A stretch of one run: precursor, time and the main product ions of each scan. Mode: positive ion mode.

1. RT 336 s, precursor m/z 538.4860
m/z:88.1114 h:518
m/z:121.1040 h:14
m/z:151.0695 h:23
m/z:165.0879 h:20
m/z:165.0967 h:17
m/z:167.9954 h:15
m/z:177.0861 h:33
m/z:251.1643 h:26
m/z:265.1742 h:33
m/z:281.0548 h:44
m/z:282.0591 h:22
m/z:283.0401 h:16
m/z:307.2388 h:29
m/z:317.2495 h:17
m/z:321.2404 h:56
m/z:326.9713 h:13
m/z:335.2591 h:35
m/z:337.2726 h:14
m/z:355.3007 h:27
m/z:373.3197 h:34
m/z:391.3207 h:71
m/z:409.3370 h:151
m/z:413.2635 h:19
m/z:435.1840 h:23
m/z:451.3786 h:585
m/z:478.3863 h:37
m/z:480.2476 h:16
m/z:480.2684 h:46
m/z:503.4392 h:21
m/z:520.2668 h:17
m/z:520.5228 h:30
m/z:521.1179 h:17
m/z:521.1477 h:30
m/z:521.5021 h:34
m/z:521.5457 h:17
m/z:538.4828 h:999

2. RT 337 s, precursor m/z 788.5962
m/z:184.0725 h:109
m/z:599.5071 h:36
m/z:730.5414 h:999
m/z:788.5948 h:313

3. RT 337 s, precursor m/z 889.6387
m/z:184.0703 h:79
m/z:413.2635 h:14
m/z:442.2899 h:23
m/z:538.2791 h:15
m/z:601.5319 h:31
m/z:605.4104 h:20
m/z:606.4155 h:19
m/z:610.5382 h:16
m/z:612.5202 h:20
m/z:643.4978 h:17
m/z:752.5027 h:24
m/z:759.5740 h:475
m/z:767.4553 h:24
m/z:804.5517 h:160
m/z:805.5364 h:19
m/z:806.4860 h:19
m/z:806.5679 h:22
m/z:806.5974 h:16
m/z:807.5162 h:242
m/z:826.5476 h:95
m/z:827.5264 h:40
m/z:827.5620 h:20
m/z:829.4910 h:20
m/z:829.5238 h:21
m/z:829.5723 h:20
m/z:830.5475 h:37
m/z:830.6094 h:21
m/z:831.5789 h:668
m/z:848.5290 h:22
m/z:858.4868 h:30
m/z:859.4822 h:14
m/z:871.5052 h:14
m/z:871.6259 h:204
m/z:872.5667 h:58
m/z:872.6375 h:20
m/z:889.6272 h:999

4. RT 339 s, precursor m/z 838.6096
m/z:184.0728 h:100
m/z:780.5566 h:999
m/z:838.6086 h:266

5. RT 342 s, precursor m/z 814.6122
m/z:184.0725 h:109
m/z:756.5549 h:999
m/z:814.6078 h:208

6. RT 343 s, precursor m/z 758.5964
m/z:124.9992 h:32
m/z:184.0726 h:999
m/z:185.0757 h:502
m/z:186.0774 h:234
m/z:756.1442 h:110

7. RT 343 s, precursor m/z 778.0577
m/z:146.9807 h:92
m/z:184.0724 h:52
m/z:573.4900 h:199
m/z:595.4708 h:765
m/z:719.4636 h:999
m/z:756.5566 h:59
m/z:757.5571 h:74
m/z:758.5634 h:37
m/z:776.0514 h:41

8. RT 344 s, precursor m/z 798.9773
m/z:149.0227 h:105
m/z:167.0327 h:137
m/z:184.0734 h:867
m/z:185.0780 h:41
m/z:192.0027 h:42
m/z:279.1703 h:51
m/z:391.2852 h:999
m/z:392.2832 h:60
m/z:496.3366 h:293
m/z:497.3460 h:90
m/z:615.4919 h:50
m/z:735.4333 h:55
m/z:756.5704 h:83
m/z:781.5544 h:85
m/z:781.5862 h:85
m/z:782.5866 h:113

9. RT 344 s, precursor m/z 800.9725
m/z:203.1422 h:49
m/z:219.1735 h:999
m/z:728.4676 h:76
m/z:784.5295 h:362
m/z:798.9970 h:27

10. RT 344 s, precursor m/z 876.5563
m/z:599.5044 h:12
m/z:671.5046 h:8
m/z:693.4888 h:129
m/z:778.5312 h:13
m/z:817.4772 h:144
m/z:873.7517 h:5
m/z:876.5563 h:999

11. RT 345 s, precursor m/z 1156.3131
m/z:595.4643 h:38
m/z:719.4605 h:85
m/z:756.5588 h:484
m/z:778.5368 h:999
m/z:779.5393 h:150
m/z:801.5648 h:26
m/z:1156.3124 h:720

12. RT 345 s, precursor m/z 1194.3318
m/z:184.0734 h:67
m/z:595.4706 h:22
m/z:719.4645 h:35
m/z:720.4751 h:19
m/z:756.5497 h:791
m/z:757.5623 h:293
m/z:778.5355 h:617
m/z:779.5397 h:269
m/z:780.5583 h:144
m/z:781.5564 h:34
m/z:793.4889 h:17
m/z:794.4604 h:22
m/z:801.5650 h:29
m/z:802.5396 h:233
m/z:803.0413 h:17
m/z:803.5405 h:31
m/z:803.5673 h:21
m/z:804.5624 h:28
m/z:805.5585 h:32
m/z:806.5582 h:28
m/z:826.5364 h:99
m/z:830.5668 h:730
m/z:831.5782 h:361
m/z:852.5526 h:247
m/z:853.5610 h:173
m/z:854.5701 h:57
m/z:876.5439 h:37
m/z:876.5769 h:16
m/z:1194.3181 h:999

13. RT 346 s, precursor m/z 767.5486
m/z:184.0721 h:160
m/z:194.0577 h:37
m/z:573.4875 h:29
m/z:574.4949 h:34
m/z:595.4733 h:104
m/z:626.5281 h:27
m/z:719.4659 h:122
m/z:756.5571 h:999
m/z:757.5619 h:112
m/z:767.5452 h:726

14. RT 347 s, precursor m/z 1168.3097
m/z:595.4672 h:23
m/z:703.5806 h:44
m/z:704.5792 h:21
m/z:719.4628 h:74
m/z:725.5586 h:65
m/z:726.5640 h:51
m/z:727.5576 h:21
m/z:743.4656 h:42
m/z:756.5582 h:70
m/z:776.5353 h:24
m/z:778.5332 h:958
m/z:779.5413 h:126
m/z:780.5545 h:95
m/z:802.5392 h:402
m/z:803.5483 h:59
m/z:830.5770 h:20
m/z:852.5665 h:23
m/z:1168.3174 h:999

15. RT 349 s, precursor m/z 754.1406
m/z:184.0723 h:999
m/z:185.0752 h:29
m/z:542.5055 h:30
m/z:543.5034 h:45
m/z:619.4628 h:25
m/z:620.4761 h:56
m/z:621.4772 h:30
m/z:666.4797 h:89
m/z:667.4937 h:125
m/z:668.4998 h:63
m/z:703.5743 h:233
m/z:704.5840 h:335
m/z:705.5868 h:192
m/z:725.5612 h:340
m/z:726.5588 h:455
m/z:727.5656 h:239
m/z:743.4733 h:24
m/z:744.4656 h:69
m/z:745.4869 h:27

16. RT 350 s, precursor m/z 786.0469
m/z:184.0721 h:399
m/z:185.0721 h:102
m/z:186.0804 h:51
m/z:444.2134 h:23
m/z:526.3295 h:75
m/z:542.4927 h:25
m/z:543.4859 h:30
m/z:597.4903 h:37
m/z:601.5062 h:36
m/z:601.5296 h:39
m/z:602.4976 h:32
m/z:603.4971 h:106
m/z:633.9273 h:48
m/z:645.4848 h:109
m/z:666.4828 h:51
m/z:667.4945 h:64
m/z:703.5782 h:75
m/z:704.5059 h:33
m/z:725.5615 h:478
m/z:726.5659 h:547
m/z:727.4728 h:44
m/z:727.4930 h:56
m/z:727.5781 h:37
m/z:734.0434 h:97
m/z:756.5239 h:59
m/z:756.5569 h:100
m/z:756.5829 h:53
m/z:757.5641 h:223
m/z:769.5697 h:38
m/z:778.5308 h:86
m/z:779.5451 h:103
m/z:780.5496 h:287
m/z:781.5376 h:34
m/z:781.5677 h:104
m/z:781.6030 h:36
m/z:786.0499 h:999

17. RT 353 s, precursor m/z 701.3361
m/z:125.0023 h:94
m/z:184.0746 h:999
m/z:264.2632 h:34
m/z:550.4189 h:393
m/z:684.4805 h:521
m/z:684.5143 h:219

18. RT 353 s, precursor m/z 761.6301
m/z:184.0730 h:230
m/z:703.5778 h:999

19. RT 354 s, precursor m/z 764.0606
m/z:184.0721 h:999
m/z:185.0682 h:38
m/z:185.0792 h:29
m/z:186.0754 h:49
m/z:444.2061 h:23
m/z:542.4833 h:129
m/z:552.5179 h:50
m/z:579.5322 h:145
m/z:579.5547 h:60
m/z:619.4767 h:53
m/z:622.4853 h:54
m/z:623.4962 h:92
m/z:623.5161 h:89
m/z:666.4936 h:294
m/z:703.5817 h:870
m/z:703.6263 h:24
m/z:704.0213 h:28
m/z:704.5817 h:742
m/z:705.5613 h:268
m/z:705.5989 h:238
m/z:706.5349 h:431
m/z:706.5758 h:164
m/z:725.5544 h:630
m/z:725.5872 h:231
m/z:726.5515 h:82
m/z:726.5731 h:157
m/z:733.5712 h:39
m/z:743.4623 h:137
m/z:764.0521 h:736

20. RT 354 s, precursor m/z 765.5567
m/z:146.9752 h:14
m/z:184.0731 h:226
m/z:185.0777 h:27
m/z:542.4911 h:81
m/z:543.4979 h:33
m/z:580.5383 h:25
m/z:621.4873 h:27
m/z:622.4922 h:21
m/z:624.5148 h:59
m/z:645.4761 h:13
m/z:645.4894 h:13
m/z:666.4782 h:109
m/z:667.4902 h:84
m/z:703.5774 h:200
m/z:704.5934 h:16
m/z:706.5460 h:88
m/z:707.5454 h:342
m/z:725.5614 h:602
m/z:726.5679 h:246
m/z:727.5665 h:35
m/z:744.5285 h:13
m/z:745.4800 h:58
m/z:745.5559 h:14
m/z:746.4825 h:66
m/z:756.5571 h:86
m/z:756.5927 h:19
m/z:757.5616 h:85
m/z:765.5599 h:999

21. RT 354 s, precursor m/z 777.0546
m/z:146.9838 h:24
m/z:184.0740 h:167
m/z:542.4965 h:93
m/z:645.4863 h:101
m/z:646.4998 h:26
m/z:666.4880 h:199
m/z:667.4728 h:33
m/z:725.5578 h:999
m/z:726.5609 h:34
m/z:726.5917 h:43
m/z:756.5591 h:199
m/z:768.5537 h:38
m/z:769.4849 h:151
m/z:777.0569 h:252

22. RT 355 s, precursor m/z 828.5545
m/z:146.9810 h:6
m/z:623.5051 h:12
m/z:645.4886 h:132
m/z:769.4828 h:156
m/z:770.5657 h:6
m/z:825.9158 h:7
m/z:828.5558 h:999

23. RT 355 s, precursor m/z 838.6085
m/z:184.0715 h:107
m/z:780.5568 h:999
m/z:838.6058 h:435

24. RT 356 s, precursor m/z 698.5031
m/z:119.0857 h:134
m/z:267.2669 h:122
m/z:395.3239 h:28
m/z:413.3262 h:429
m/z:518.5056 h:31
m/z:529.3917 h:248
m/z:547.4005 h:661
m/z:638.1570 h:118
m/z:681.4769 h:901
m/z:698.5046 h:999

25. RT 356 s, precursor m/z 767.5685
m/z:146.9807 h:56
m/z:184.0721 h:178
m/z:562.4962 h:105
m/z:578.5271 h:111
m/z:583.4695 h:80
m/z:584.4769 h:407
m/z:595.4775 h:109
m/z:626.5259 h:56
m/z:706.5425 h:63
m/z:707.4833 h:32
m/z:708.4706 h:546
m/z:709.5499 h:42
m/z:719.4649 h:125
m/z:728.5189 h:67
m/z:744.5626 h:31
m/z:756.5580 h:999
m/z:757.5615 h:135

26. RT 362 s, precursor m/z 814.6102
m/z:184.0732 h:170
m/z:756.5591 h:999

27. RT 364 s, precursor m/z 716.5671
m/z:184.0721 h:206
m/z:264.2679 h:38
m/z:506.4875 h:14
m/z:518.4942 h:59
m/z:520.5040 h:8
m/z:536.5043 h:96
m/z:554.5252 h:12
m/z:573.4914 h:6
m/z:575.5144 h:9
m/z:698.5591 h:201
m/z:716.5652 h:999

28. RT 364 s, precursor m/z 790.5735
m/z:184.0731 h:143
m/z:369.3520 h:109
m/z:404.3888 h:52
m/z:732.5578 h:999

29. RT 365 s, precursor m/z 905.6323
m/z:341.3070 h:30
m/z:342.3100 h:24
m/z:627.5382 h:189
m/z:628.5405 h:999
m/z:888.5751 h:209

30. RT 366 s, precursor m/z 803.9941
m/z:125.0018 h:29
m/z:184.0722 h:470
m/z:185.0766 h:69
m/z:219.1777 h:61
m/z:413.2581 h:34
m/z:621.4912 h:122
m/z:663.5534 h:22
m/z:745.4625 h:80
m/z:745.4958 h:53
m/z:780.5795 h:33
m/z:782.5724 h:653
m/z:783.5773 h:999
m/z:784.5783 h:363
m/z:784.6122 h:21

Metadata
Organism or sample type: Mus musculus
Study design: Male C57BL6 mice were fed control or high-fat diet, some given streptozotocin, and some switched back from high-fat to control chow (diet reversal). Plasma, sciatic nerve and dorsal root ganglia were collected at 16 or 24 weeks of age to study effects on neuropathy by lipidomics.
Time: 16 weeks of age
Strain: C57BL/6
Material: plasma
Treatment: control diet
Data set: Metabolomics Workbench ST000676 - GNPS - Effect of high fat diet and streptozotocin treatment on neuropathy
